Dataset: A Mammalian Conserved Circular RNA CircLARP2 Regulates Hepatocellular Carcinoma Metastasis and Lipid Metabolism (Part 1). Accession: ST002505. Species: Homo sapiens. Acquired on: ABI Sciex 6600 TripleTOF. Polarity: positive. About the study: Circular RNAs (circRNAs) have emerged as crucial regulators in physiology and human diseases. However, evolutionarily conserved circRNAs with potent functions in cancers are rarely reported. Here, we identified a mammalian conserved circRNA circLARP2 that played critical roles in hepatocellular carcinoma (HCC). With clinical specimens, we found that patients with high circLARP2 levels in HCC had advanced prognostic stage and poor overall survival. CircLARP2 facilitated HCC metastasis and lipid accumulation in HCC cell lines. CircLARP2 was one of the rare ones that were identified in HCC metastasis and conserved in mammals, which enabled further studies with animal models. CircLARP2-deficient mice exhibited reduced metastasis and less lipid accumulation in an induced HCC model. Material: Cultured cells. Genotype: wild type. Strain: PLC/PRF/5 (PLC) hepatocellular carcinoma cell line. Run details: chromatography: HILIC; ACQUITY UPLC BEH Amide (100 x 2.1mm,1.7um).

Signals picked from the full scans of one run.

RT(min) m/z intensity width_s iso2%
11.04 480.3442 2.3e6 3 -
11.05 836.6146 2.2e7 7 -
11.06 1556.1988 1.3e7 6 61
11.06 1440.8916 6.6e6 7 -
11.08 504.3437 4.0e6 7 -
11.09 766.5702 2.3e7 6 -
11.09 1538.1873 1.0e7 5 -
11.09 1263.8301 5.5e6 5 -
11.09 1586.2135 2.2e6 3 -
11.09 816.5831 1.8e6 4 -
11.10 1544.2004 1.9e7 7 -
11.10 1541.2059 1.1e7 9 -
11.10 630.6162 3.7e6 5 -
11.10 1582.2082 3.4e6 8 -
11.12 537.5346 1.1e7 6 -
11.12 1564.1976 6.8e6 10 -
11.12 645.5807 4.3e6 5 -
11.12 1569.2034 4.2e6 6 102
11.12 832.6210 3.4e6 8 -
11.12 1594.2147 2.0e6 4 -
11.13 706.5374 4.0e6 10 -
11.13 776.6423 2.1e6 6 -
11.14 540.5342 2.1e7 6 -
11.14 848.6499 1.8e7 9 17
11.14 1540.1999 1.4e7 9 -
11.14 1548.1939 9.0e6 5 -
11.14 1550.1525 5.9e6 6 -
11.14 522.5238 5.2e6 6 -
11.14 798.5382 5.1e6 7 -
11.14 1552.1145 4.8e6 6 -
11.14 630.5513 3.4e6 5 -
11.14 1584.2272 2.6e6 8 -
11.16 385.2730 1.0e7 7 -
11.16 392.2916 9.7e6 5 -
11.16 1440.1694 7.7e6 7 33
11.16 1553.1085 7.6e6 5 -
11.16 742.5694 6.9e6 11 -
11.16 1496.1329 5.1e6 5 -
11.16 508.2812 4.2e6 6 -
11.16 1574.2069 3.5e6 11 -
11.16 1237.8135 2.6e6 5 -
11.17 797.6556 1.1e7 6 16
11.17 802.5739 6.6e6 9 46
11.17 294.3146 3.7e6 6 -
11.20 1547.2214 1.1e7 7 -
11.20 1522.1583 8.7e6 5 86
11.20 792.5859 5.2e6 14 -
11.20 806.5672 4.7e6 7 -
11.20 824.6115 4.5e6 6 -
11.20 1498.1524 3.7e6 16 -
11.20 731.5758 2.5e6 9 -
11.20 217.8543 2.4e6 17 -
11.21 594.5802 5.5e6 8 -
11.21 585.5233 4.9e6 7 -
11.21 1472.1369 4.0e6 8 -
11.21 743.5726 3.6e6 7 -
11.21 611.5391 3.4e6 22 -
11.22 756.5527 7.8e6 7 -
11.22 840.6359 6.8e6 15 -
11.22 850.6294 3.0e6 3 -
11.23 1559.2122 3.1e6 16 -
11.23 615.5335 2.9e6 4 -
11.25 658.5405 3.9e6 8 -
11.26 784.6182 8.9e6 20 -
11.26 1525.1718 6.6e6 10 -
11.26 1507.1843 5.2e6 16 -
11.29 1533.1982 4.5e6 23 -
11.29 1499.1590 3.2e6 14 -
11.30 1542.2193 1.2e7 8 97
11.30 637.5548 7.2e6 8 -
11.30 1106.7550 4.3e6 7 -
11.30 664.4562 3.2e6 18 -
11.30 1551.1872 2.9e6 4 -
11.30 415.3196 2.6e6 9 -
11.30 602.5850 2.1e6 4 -
11.30 905.5814 1.7e6 6 -
11.32 534.5242 9.8e6 5 -
11.32 756.5878 5.5e6 9 -
11.32 1573.2319 2.9e6 4 -
11.32 552.5344 2.5e6 6 -
11.32 715.5439 2.4e6 9 -
11.32 1528.1841 2.2e6 6 -
11.32 641.5502 2.2e6 6 -
11.32 765.5750 1.9e6 4 -
11.32 1566.2044 1.9e6 5 -
11.33 782.5670 1.0e7 8 37
11.33 820.5827 5.1e6 7 -
11.33 516.5131 2.9e6 5 -
11.33 844.6186 1.7e6 5 -
11.33 606.5529 1.7e6 12 -
11.33 685.5580 1.5e6 6 -
11.34 832.6203 6.7e6 8 -
11.34 1568.2335 6.1e6 5 57
11.34 1080.7395 3.9e6 5 -
11.34 1478.1753 2.9e6 8 -
11.34 1550.1872 2.8e6 4 -
11.34 1505.1976 2.7e6 6 -
11.34 1062.7298 1.4e6 3 -
11.35 804.5892 1.6e7 8 15
11.35 540.5344 7.8e6 8 -
